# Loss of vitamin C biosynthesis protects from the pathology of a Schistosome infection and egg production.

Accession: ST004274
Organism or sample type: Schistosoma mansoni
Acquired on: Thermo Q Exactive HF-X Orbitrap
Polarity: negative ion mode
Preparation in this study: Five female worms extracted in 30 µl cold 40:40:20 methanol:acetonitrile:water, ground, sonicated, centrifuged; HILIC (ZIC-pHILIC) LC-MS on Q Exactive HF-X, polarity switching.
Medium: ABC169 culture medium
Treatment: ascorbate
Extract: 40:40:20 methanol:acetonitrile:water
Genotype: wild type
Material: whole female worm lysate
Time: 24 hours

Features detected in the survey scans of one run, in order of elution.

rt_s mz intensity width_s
196 356.057 2.5e5 15
196 254.080 1.9e5 15
196 157.006 1.6e5 14
196 645.304 1.5e5 9
196 822.565 1.3e5 11
197 352.929 4.0e5 9
197 211.056 1.4e5 7
198 210.088 7.9e5 23
198 247.072 5.4e5 11
198 583.325 3.3e5 15
198 173.957 2.7e5 11
198 279.085 2.4e5 12
198 96.985 2.1e5 9
198 78.959 1.7e5 14
198 682.326 1.6e5 11
198 123.056 1.2e5 18
198 201.125 1.2e5 16
198 89.043 1.1e5 14
198 183.066 1.0e5 9
199 127.040 2.8e6 15
199 149.024 2.0e6 42
199 116.928 1.6e6 15
199 130.944 1.4e6 15
199 83.050 5.9e5 12
199 176.984 5.0e5 50
199 621.303 4.0e5 17
199 96.970 3.4e5 35
199 599.047 2.6e5 15
199 234.065 2.6e5 26
199 255.230 2.4e5 11
199 174.955 2.2e5 33
199 77.005 2.1e5 12
199 480.273 1.7e5 10
199 180.878 1.6e5 6
199 183.033 1.5e5 13
199 149.832 1.3e5 16
199 129.028 1.0e5 19
200 236.093 4.5e5 12
200 868.608 3.7e5 50
200 132.923 3.7e5 17
200 158.046 2.5e5 20
200 151.040 1.3e5 16
200 129.083 9.3e4 19
201 585.341 1.8e6 14
201 524.299 1.1e6 17
201 178.880 9.0e5 11
201 116.921 2.4e5 9
201 599.053 2.2e5 9
201 127.042 2.1e5 18
201 599.598 2.0e5 14
201 155.874 1.8e5 31
201 227.067 1.5e5 18
201 169.051 1.3e5 9
201 242.985 1.2e5 14
201 315.049 1.0e5 15
201 637.277 1.0e5 8
201 194.940 1.0e5 16
203 115.921 2.2e6 14
203 143.071 1.9e6 34
203 186.056 7.7e5 19
203 585.305 5.0e5 15
203 128.933 2.3e5 27
203 131.944 2.0e5 11
203 457.236 1.9e5 15
203 168.050 1.5e5 22
203 141.056 1.3e5 30
203 201.026 1.2e5 13
204 557.310 5.9e5 13
204 170.997 1.5e5 7
205 146.908 2.3e6 18
205 371.060 2.9e5 16
205 403.362 1.7e5 23
205 180.879 1.7e5 7
205 127.003 1.5e5 6
205 255.309 1.3e5 21
205 118.992 9.8e4 47
206 134.895 1.6e5 13
206 156.998 1.5e5 9
206 160.869 1.4e5 10
207 139.040 9.5e4 18
208 148.906 1.1e6 17
208 402.359 6.3e5 23
208 192.958 1.6e5 38
208 167.837 1.6e5 21
208 255.159 1.2e5 17
208 300.182 1.2e5 19
208 404.338 1.2e5 23
209 156.991 1.8e6 16
209 180.879 1.8e5 5
209 162.866 1.7e5 21
209 116.972 1.2e5 31
209 248.057 9.7e4 71
211 74.025 1.3e5 15
211 127.004 1.2e5 15
211 122.072 1.1e5 35
215 156.991 2.0e6 10
215 158.871 5.0e5 25
216 126.953 1.7e5 13
217 224.166 5.8e5 41
217 615.315 2.8e5 10
